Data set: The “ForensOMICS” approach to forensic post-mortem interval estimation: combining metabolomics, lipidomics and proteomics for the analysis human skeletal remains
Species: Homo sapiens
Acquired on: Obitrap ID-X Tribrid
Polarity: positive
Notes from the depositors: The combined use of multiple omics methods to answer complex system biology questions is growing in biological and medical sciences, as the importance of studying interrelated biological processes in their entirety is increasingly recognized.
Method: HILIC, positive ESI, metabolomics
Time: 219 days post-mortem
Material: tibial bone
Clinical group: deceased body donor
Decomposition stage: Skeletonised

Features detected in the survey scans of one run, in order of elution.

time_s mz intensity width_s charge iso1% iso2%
572 523.334 4.0e4 6 - - -
572 563.402 4.0e4 7 - - -
572 483.375 3.9e4 5 - - -
572 800.056 3.7e4 7 - - -
572 294.202 3.7e4 6 - - -
572 146.044 3.6e4 6 - - -
572 525.286 3.4e4 6 - - -
572 611.052 3.1e4 6 - - -
572 749.037 3.0e4 9 - - -
572 508.456 3.0e4 9 - - -
572 123.964 2.9e4 4 - - -
573 143.567 4.6e4 2 - - -
573 534.051 3.5e4 8 - - -
573 596.376 3.3e4 23 - - -
573 553.853 3.1e4 22 - - -
573 143.091 8.4e4 6 - - -
573 142.600 5.0e4 3 - - -
574 143.088 2.0e5 3 - - -
574 711.504 1.2e5 9 - - -
574 623.953 1.0e5 10 - - -
574 734.018 9.4e4 3 - - -
574 748.535 8.2e4 6 - - -
574 799.556 7.8e4 2 1 28 -
574 190.126 6.5e4 7 - - -
574 143.093 6.2e4 5 - - -
574 302.170 6.2e4 14 - - -
574 567.026 5.8e4 2 - - -
574 568.399 5.1e4 6 - - -
574 356.909 4.7e4 46 - - -
574 949.722 4.4e4 2 - - -
574 836.586 4.4e4 3 - - -
574 865.594 4.2e4 3 - - -
574 905.694 3.9e4 6 - - -
574 832.634 3.8e4 9 - - -
574 569.313 3.6e4 7 - - -
574 638.972 3.4e4 8 - - -
574 684.560 3.2e4 8 - - -
574 756.532 2.9e4 12 - - -
574 920.686 2.8e4 5 - - -
576 421.856 3.9e4 34 - - -
